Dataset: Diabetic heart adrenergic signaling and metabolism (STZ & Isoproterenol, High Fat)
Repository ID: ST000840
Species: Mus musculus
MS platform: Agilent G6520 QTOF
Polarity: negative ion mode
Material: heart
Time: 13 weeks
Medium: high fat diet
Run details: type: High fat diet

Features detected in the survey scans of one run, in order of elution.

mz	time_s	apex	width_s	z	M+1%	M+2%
308.263	120	1.3e3	13	-	-	-
366.229	120	1.1e3	11	-	-	-
500.331	120	1.0e3	7	-	-	-
621.304	120	9.6e2	10	-	-	-
535.229	120	9.2e2	7	-	-	-
314.240	120	8.9e2	11	-	-	-
373.165	120	8.9e2	15	-	-	-
384.235	120	8.7e2	8	-	-	-
326.289	121	3.7e3	13	-	-	-
651.546	121	3.5e3	7	-	-	-
793.528	121	2.6e3	25	-	-	-
298.255	121	2.3e3	13	-	-	-
122.035	121	2.1e3	15	-	-	-
485.270	121	2.1e3	7	-	-	-
251.187	121	1.4e3	13	-	-	-
267.252	122	4.9e3	12	-	-	-
463.282	122	3.1e3	7	-	-	-
495.217	122	2.1e3	8	-	-	-
489.208	122	1.9e3	8	-	-	-
403.285	122	1.8e3	5	-	-	-
85.023	122	1.3e3	6	-	-	-
468.220	122	1.2e3	8	-	-	-
573.288	122	1.1e3	10	-	-	-
870.572	122	1.1e3	16	-	-	-
287.216	122	1.1e3	8	-	-	-
1099.600	122	1.0e3	12	-	-	-
373.274	122	9.1e2	16	-	-	-
566.523	122	8.4e2	10	-	-	-
116.953	122	8.4e2	9	-	-	-
144.036	123	2.4e3	24	-	-	-
265.095	123	1.7e3	17	-	-	-
343.299	123	1.6e3	10	-	-	-
345.264	123	1.6e3	11	-	-	-
418.290	123	1.5e3	13	-	-	-
600.211	123	1.5e3	7	-	-	-
474.206	123	1.3e3	17	-	-	-
407.140	123	1.3e3	6	-	-	-
445.330	123	1.2e3	8	-	-	-
1121.607	123	1.2e3	15	-	-	-
564.311	123	1.1e3	7	-	-	-
